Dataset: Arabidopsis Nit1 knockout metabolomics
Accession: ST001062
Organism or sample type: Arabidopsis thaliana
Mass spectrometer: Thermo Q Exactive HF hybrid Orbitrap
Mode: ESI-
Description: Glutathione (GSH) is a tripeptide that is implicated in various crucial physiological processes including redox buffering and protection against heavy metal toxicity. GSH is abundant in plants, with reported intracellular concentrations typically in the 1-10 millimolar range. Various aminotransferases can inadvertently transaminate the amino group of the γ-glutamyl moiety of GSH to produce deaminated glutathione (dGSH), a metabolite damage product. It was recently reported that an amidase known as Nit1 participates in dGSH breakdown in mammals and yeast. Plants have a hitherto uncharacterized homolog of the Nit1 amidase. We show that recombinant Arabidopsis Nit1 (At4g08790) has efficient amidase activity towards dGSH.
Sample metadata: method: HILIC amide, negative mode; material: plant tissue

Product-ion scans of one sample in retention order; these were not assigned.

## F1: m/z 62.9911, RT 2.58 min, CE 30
{"data": [[62.9908, 2927], [62.9841, 10000]]}

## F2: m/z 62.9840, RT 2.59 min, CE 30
{"data": [[62.9910, 3088], [62.9841, 10000]]}

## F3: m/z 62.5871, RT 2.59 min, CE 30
{"data": [[62.9909, 126], [62.9839, 426], [61.9869, 10000]]}

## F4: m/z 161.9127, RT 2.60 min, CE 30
{"data": [[161.9127, 2744], [115.9195, 10000], [61.9870, 1357]]}

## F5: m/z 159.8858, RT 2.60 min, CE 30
{"data": [[159.8859, 5449], [113.9251, 2996], [113.8928, 233], [61.9870, 10000]]}

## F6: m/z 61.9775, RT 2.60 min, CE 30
{"data": [[61.9870, 10000]]}

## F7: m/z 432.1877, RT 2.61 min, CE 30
{"data": [[61.9870, 10000]]}

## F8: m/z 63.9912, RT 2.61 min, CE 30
{"data": [[63.9912, 10000]]}

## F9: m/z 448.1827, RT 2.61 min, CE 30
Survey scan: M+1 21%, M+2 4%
{"data": [[61.9870, 10000]]}

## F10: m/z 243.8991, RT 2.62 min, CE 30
{"data": [[243.8992, 4028], [197.9059, 4189], [151.9128, 206], [72.9918, 293], [61.9870, 10000]]}

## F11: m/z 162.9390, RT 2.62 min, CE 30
{"data": [[116.9197, 1081], [61.9870, 10000]]}

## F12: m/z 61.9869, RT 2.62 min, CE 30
{"data": [[61.9870, 10000]]}

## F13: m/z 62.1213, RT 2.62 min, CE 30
{"data": [[61.9870, 10000]]}

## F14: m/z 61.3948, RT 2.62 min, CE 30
{"data": [[61.8529, 2042], [61.5904, 1465], [61.3977, 2411], [61.3939, 10000]]}

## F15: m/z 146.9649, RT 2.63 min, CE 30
{"data": [[61.9870, 10000]]}

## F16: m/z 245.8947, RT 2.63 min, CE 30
{"data": [[245.8948, 4202], [199.9012, 3936], [61.9870, 10000]]}

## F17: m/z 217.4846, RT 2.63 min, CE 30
{"data": [[137.0233, 10000], [93.0336, 1752], [58.7852, 1375]]}

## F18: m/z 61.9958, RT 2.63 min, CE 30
{"data": [[61.9870, 10000]]}

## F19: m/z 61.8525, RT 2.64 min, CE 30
{"data": [[61.9870, 10000]]}

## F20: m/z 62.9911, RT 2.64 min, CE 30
{"data": [[62.9910, 3130], [62.9841, 10000]]}

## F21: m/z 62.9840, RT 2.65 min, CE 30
{"data": [[62.9911, 3140], [62.9841, 10000]]}

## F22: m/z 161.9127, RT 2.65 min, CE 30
{"data": [[161.9127, 3018], [115.9195, 10000], [61.9870, 1451]]}

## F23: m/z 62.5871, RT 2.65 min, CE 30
{"data": [[62.9910, 108], [62.9839, 341], [61.9869, 10000]]}

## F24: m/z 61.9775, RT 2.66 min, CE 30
{"data": [[61.9870, 10000]]}

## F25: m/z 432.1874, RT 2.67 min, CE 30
{"data": [[61.9870, 10000]]}

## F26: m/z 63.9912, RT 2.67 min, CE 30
{"data": [[63.9913, 10000]]}

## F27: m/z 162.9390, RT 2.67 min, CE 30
{"data": [[116.9197, 1179], [61.9870, 10000]]}

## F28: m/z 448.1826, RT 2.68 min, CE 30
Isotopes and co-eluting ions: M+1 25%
{"data": [[61.9870, 10000]]}

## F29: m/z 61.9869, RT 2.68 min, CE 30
{"data": [[61.9870, 10000]]}

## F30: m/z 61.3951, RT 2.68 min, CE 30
{"data": [[61.8528, 10000], [61.5902, 899], [61.5801, 1744], [61.3962, 5298]]}

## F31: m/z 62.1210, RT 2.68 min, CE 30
{"data": [[61.9870, 10000]]}

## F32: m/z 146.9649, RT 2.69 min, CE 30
{"data": [[61.9870, 10000]]}

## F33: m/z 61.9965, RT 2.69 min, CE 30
{"data": [[61.9870, 10000]]}

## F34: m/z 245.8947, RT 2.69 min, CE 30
{"data": [[245.8948, 4094], [199.9013, 4148], [61.9870, 10000]]}

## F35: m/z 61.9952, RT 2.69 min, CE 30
{"data": [[61.9870, 10000]]}

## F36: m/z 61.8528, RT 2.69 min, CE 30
{"data": [[61.9870, 10000]]}

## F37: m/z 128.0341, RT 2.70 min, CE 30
{"data": [[128.0343, 10000], [100.6788, 189], [83.1395, 154], [73.2011, 167], [55.2609, 144]]}

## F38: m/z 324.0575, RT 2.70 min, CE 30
{"data": [[175.0237, 663], [61.9870, 10000]]}

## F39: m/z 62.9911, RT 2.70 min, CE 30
{"data": [[62.9910, 3064], [62.9841, 10000]]}

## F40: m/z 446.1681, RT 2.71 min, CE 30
{"data": [[61.9870, 10000]]}

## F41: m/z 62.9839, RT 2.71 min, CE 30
{"data": [[62.9910, 3052], [62.9841, 10000]]}

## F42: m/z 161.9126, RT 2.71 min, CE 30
{"data": [[161.9127, 2891], [115.9195, 10000], [61.9870, 1042]]}

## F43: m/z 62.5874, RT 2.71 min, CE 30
{"data": [[62.9909, 89], [62.9839, 308], [61.9869, 10000]]}

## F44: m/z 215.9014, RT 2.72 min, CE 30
{"data": [[91.4522, 9419], [83.3597, 10000], [59.9054, 8643]]}

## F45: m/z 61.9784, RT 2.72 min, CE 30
{"data": [[61.9870, 10000]]}

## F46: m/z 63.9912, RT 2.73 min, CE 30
{"data": [[63.9913, 10000]]}

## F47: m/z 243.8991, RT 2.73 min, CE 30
{"data": [[243.8994, 4346], [197.9060, 4299], [151.9128, 223], [72.9919, 226], [61.9870, 10000]]}

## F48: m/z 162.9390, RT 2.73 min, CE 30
{"data": [[116.9197, 936], [61.9870, 10000]]}

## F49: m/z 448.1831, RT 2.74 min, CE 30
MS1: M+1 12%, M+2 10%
{"data": [[61.9870, 10000]]}

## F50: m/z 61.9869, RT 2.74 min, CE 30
{"data": [[61.9870, 10000]]}

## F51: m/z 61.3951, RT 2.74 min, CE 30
{"data": [[61.8517, 4978], [61.5798, 3184], [61.4190, 861], [61.3945, 10000]]}

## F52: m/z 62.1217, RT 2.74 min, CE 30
{"data": [[61.9870, 10000]]}

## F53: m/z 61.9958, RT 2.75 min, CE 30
{"data": [[61.9870, 10000]]}

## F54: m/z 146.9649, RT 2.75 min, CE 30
{"data": [[61.9870, 10000]]}

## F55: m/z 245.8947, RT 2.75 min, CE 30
{"data": [[245.8947, 3406], [199.9012, 3774], [153.9077, 245], [61.9870, 10000]]}

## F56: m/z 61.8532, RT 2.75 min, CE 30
{"data": [[61.9870, 10000]]}

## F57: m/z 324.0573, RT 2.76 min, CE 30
{"data": [[175.0244, 568], [61.9870, 10000]]}

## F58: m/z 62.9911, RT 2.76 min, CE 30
{"data": [[62.9910, 3059], [62.9841, 10000]]}

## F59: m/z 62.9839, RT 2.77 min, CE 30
{"data": [[62.9911, 3140], [62.9841, 10000]]}

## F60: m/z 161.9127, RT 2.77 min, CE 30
{"data": [[161.9128, 2693], [115.9195, 10000], [61.9870, 850]]}

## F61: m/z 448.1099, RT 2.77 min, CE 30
{"data": [[61.9870, 10000]]}

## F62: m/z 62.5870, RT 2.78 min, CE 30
{"data": [[62.9909, 80], [62.9839, 281], [61.9869, 10000]]}

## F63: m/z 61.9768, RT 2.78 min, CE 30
{"data": [[61.9870, 10000]]}

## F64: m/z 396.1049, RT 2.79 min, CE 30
{"data": [[61.9870, 10000]]}

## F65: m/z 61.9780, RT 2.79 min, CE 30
{"data": [[61.9870, 10000]]}

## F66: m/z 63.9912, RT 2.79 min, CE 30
{"data": [[63.9912, 10000]]}

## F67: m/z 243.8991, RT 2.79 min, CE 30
{"data": [[243.8993, 3975], [197.9060, 4397], [151.9132, 262], [61.9870, 10000]]}

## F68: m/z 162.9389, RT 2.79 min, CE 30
{"data": [[116.9197, 981], [61.9870, 10000]]}

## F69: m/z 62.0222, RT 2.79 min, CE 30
{"data": [[61.9870, 10000]]}

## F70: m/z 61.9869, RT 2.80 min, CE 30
{"data": [[61.9870, 10000]]}

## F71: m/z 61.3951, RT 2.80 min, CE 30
{"data": [[61.5779, 4348], [61.3965, 10000], [61.3927, 4897]]}

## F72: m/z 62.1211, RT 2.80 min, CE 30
{"data": [[61.9870, 10000]]}

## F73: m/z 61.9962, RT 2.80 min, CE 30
{"data": [[61.9870, 10000]]}

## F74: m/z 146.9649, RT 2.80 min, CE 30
{"data": [[61.9870, 10000]]}
